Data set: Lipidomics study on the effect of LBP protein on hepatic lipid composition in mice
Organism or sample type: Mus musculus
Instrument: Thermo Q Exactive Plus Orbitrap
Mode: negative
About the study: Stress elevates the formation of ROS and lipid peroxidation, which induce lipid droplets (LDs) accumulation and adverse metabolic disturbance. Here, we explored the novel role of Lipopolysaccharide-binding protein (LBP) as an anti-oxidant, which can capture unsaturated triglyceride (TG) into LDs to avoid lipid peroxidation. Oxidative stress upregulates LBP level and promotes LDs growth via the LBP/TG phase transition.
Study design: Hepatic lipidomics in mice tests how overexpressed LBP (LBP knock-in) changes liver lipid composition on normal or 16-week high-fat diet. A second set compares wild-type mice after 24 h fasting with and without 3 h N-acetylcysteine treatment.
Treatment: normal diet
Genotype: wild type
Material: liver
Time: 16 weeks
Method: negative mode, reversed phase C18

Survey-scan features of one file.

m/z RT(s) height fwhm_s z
214.9922 1205 5.9e4 11 -
255.1219 1205 5.0e4 56 -
234.1561 1205 3.6e4 60 -
317.0796 1206 8.7e4 89 -
208.9529 1206 8.3e4 107 -
495.3004 1206 4.8e4 93 -
244.9297 1206 3.8e4 16 -
380.7916 1207 3.9e4 27 -
490.1099 1207 3.3e4 15 -
215.0303 1209 3.8e4 19 -
359.9714 1209 3.7e4 27 -
349.8440 1209 3.6e4 33 -
204.9786 1209 3.6e4 10 -
233.9286 1210 9.1e4 214 -
289.8883 1210 7.8e4 123 -
744.9491 1210 4.7e4 108 -
257.2103 1210 3.7e4 20 -
292.0429 1210 3.6e4 14 -
590.1799 1210 3.6e4 19 -
404.9193 1210 3.5e4 18 -
381.8233 1211 1.0e5 129 -
347.8465 1211 5.1e4 115 -
316.9070 1211 4.5e4 30 -
332.0156 1211 4.2e4 89 -
266.0195 1211 3.7e4 22 -
553.8365 1211 3.6e4 26 -
356.8434 1211 3.6e4 37 -
205.0236 1211 3.4e4 27 -
232.9296 1213 1.2e5 126 -
405.0780 1213 4.0e4 30 -
221.0800 1213 3.7e4 32 -
500.8233 1214 1.6e5 48 -
401.1201 1214 1.1e5 201 -
469.1071 1214 6.7e4 42 -
355.7032 1214 6.6e4 12 -
285.1691 1214 3.6e4 8 -
424.8306 1214 3.4e4 29 -
375.7114 1215 1.5e5 8 -
358.6981 1215 9.7e4 11 -
214.9983 1215 8.5e4 11 -
377.7081 1215 8.1e4 24 -
579.2384 1215 4.7e4 99 -
1094.2957 1215 4.4e4 12 -
297.1686 1215 4.1e4 15 -
694.9526 1217 7.5e4 61 -
384.8942 1217 6.4e4 62 -
827.3863 1217 5.9e4 18 -
554.8366 1217 5.1e4 22 -
354.8467 1217 4.1e4 11 -
417.8307 1217 4.0e4 95 -
285.7731 1217 3.8e4 37 -
276.9596 1217 3.7e4 12 -
456.8761 1217 3.3e4 7 -
377.0832 1218 2.1e5 26 -
425.8626 1218 2.0e5 25 -
208.0633 1218 1.9e5 19 -
388.8235 1218 7.3e4 64 -
449.8104 1218 6.6e4 26 -
453.9379 1218 5.9e4 38 -
207.8681 1218 5.2e4 19 -
483.8211 1218 5.2e4 27 -
391.8688 1218 4.7e4 27 -
517.7975 1218 4.2e4 16 -
551.8087 1218 4.0e4 16 -
513.0569 1218 3.6e4 12 -
431.8536 1218 3.4e4 67 -
562.1465 1218 3.3e4 9 -
357.8755 1220 2.5e5 83 1
493.8498 1220 1.7e5 19 1
429.8568 1220 1.2e5 68 -
497.8441 1220 9.1e4 19 -
366.8723 1220 7.0e4 16 -
228.9011 1220 6.9e4 53 -
427.8598 1220 6.6e4 33 -
415.8337 1220 6.4e4 31 -
456.8106 1220 6.2e4 57 -
415.1067 1220 5.8e4 26 -
229.9354 1220 5.8e4 53 -
385.9503 1220 5.6e4 51 -
323.9070 1220 5.5e4 27 -
492.8179 1220 5.0e4 11 -
633.8182 1220 4.8e4 11 -
619.7961 1220 4.0e4 14 -
406.8148 1220 3.9e4 25 -
696.7791 1220 3.7e4 7 -
422.8336 1220 3.5e4 33 -
432.8625 1221 1.3e5 15 -
296.8881 1221 1.3e5 61 -
298.8853 1221 8.8e4 29 -
1092.2991 1221 6.0e4 18 -
299.0000 1221 5.3e4 15 -
560.8052 1221 4.9e4 5 -
1090.3012 1221 4.7e4 40 -
452.8816 1221 4.4e4 44 -
445.0699 1221 4.0e4 11 -
500.8494 1222 1.5e5 16 -
469.0181 1222 1.2e5 22 -
364.8753 1222 1.1e5 33 -
434.8593 1222 1.0e5 15 -
362.7340 1222 9.3e4 14 -
496.7517 1222 7.4e4 15 -
565.8311 1222 6.5e4 15 -
381.9561 1222 6.4e4 26 -
459.8811 1222 6.1e4 15 -
437.8915 1222 6.1e4 17 -
416.8441 1222 5.7e4 70 -
628.7926 1222 5.2e4 14 -
379.0801 1222 5.2e4 22 -
383.8780 1222 4.9e4 18 -
391.8940 1222 4.9e4 24 -
308.8677 1222 4.7e4 20 -
490.8205 1222 4.6e4 16 -
626.7947 1222 3.9e4 11 -
652.7997 1222 3.5e4 8 -
526.8510 1224 1.2e5 11 -
636.8245 1224 1.1e5 18 -
629.8244 1224 1.0e5 19 -
502.8467 1224 9.6e4 19 -
458.8644 1224 8.6e4 12 -
330.8652 1224 7.7e4 23 -
300.9178 1224 6.4e4 25 -
375.8754 1224 5.2e4 16 -
595.8562 1224 4.7e4 25 -
460.8623 1224 4.3e4 12 -
563.8343 1224 3.8e4 19 -
524.7974 1224 3.7e4 44 -
663.8430 1224 3.4e4 9 -
455.0991 1225 2.4e5 21 -
371.8984 1225 2.1e5 79 -
444.8881 1225 1.9e5 29 -
466.8390 1225 1.2e5 19 -
523.0858 1225 1.1e5 18 -
392.8537 1225 1.1e5 11 -
561.8372 1225 1.1e5 18 -
570.8338 1225 9.5e4 14 -
697.8108 1225 9.3e4 12 -
412.8495 1225 9.0e4 67 -
394.8505 1225 8.7e4 8 -
334.8954 1225 8.4e4 12 -
364.7306 1225 7.3e4 14 -
620.8055 1225 7.2e4 23 -
272.7958 1225 7.2e4 10 3
638.8214 1225 7.1e4 18 -
538.8564 1225 6.7e4 27 -
519.8521 1225 6.7e4 43 -
214.9489 1225 5.4e4 33 -
218.9814 1225 5.4e4 92 -
528.8489 1225 5.3e4 11 -
270.7990 1225 5.2e4 12 -
396.8489 1225 5.1e4 10 -
455.8594 1225 5.0e4 21 -
472.8664 1225 4.8e4 15 -
300.8999 1225 4.7e4 22 -
720.7862 1225 3.3e4 10 -
404.8793 1226 1.6e5 15 1
341.1067 1226 1.5e5 23 -
568.8370 1226 1.2e5 19 -
470.8694 1226 1.2e5 10 -
398.8523 1226 1.1e5 26 -
240.9269 1226 9.1e4 30 -
606.8438 1226 8.6e4 14 -
265.9488 1226 7.3e4 26 -
276.0504 1226 5.3e4 18 -
484.8313 1226 5.1e4 30 -
631.8214 1226 4.8e4 15 -
537.0939 1226 4.5e4 26 -
699.8070 1226 4.4e4 12 -
674.8292 1226 4.0e4 16 -
540.8538 1226 3.9e4 8 -
248.0546 1226 3.7e4 27 -
308.9141 1228 1.9e5 25 -
643.8476 1228 1.8e5 19 -
575.8604 1228 1.7e5 19 -
376.9007 1228 1.4e5 25 -
537.8978 1228 1.1e5 29 -
534.8262 1228 1.0e5 21 -
704.8106 1228 9.6e4 22 -
527.8682 1228 4.9e4 22 -
637.8318 1228 4.3e4 11 -
336.8922 1228 4.3e4 14 -
605.8849 1229 1.3e5 22 -
594.8394 1229 1.3e5 14 -
401.9229 1229 1.2e5 25 -
543.8707 1229 1.0e5 23 -
602.8143 1229 8.3e4 18 -
706.8086 1229 6.2e4 12 -
670.8015 1229 6.2e4 23 -
840.7831 1229 5.3e4 33 -
765.7981 1229 5.2e4 21 -
228.1584 1229 4.3e4 6 -
608.8416 1229 4.0e4 8 -
598.8124 1229 3.3e4 10 -
775.8273 1231 1.5e5 22 -
772.7969 1231 7.5e4 32 -
443.8626 1231 7.1e4 16 -
511.8494 1231 5.9e4 22 -
549.8605 1231 5.3e4 10 -
655.8276 1231 5.3e4 43 -
456.1026 1231 5.1e4 12 -
664.8256 1231 4.9e4 15 -
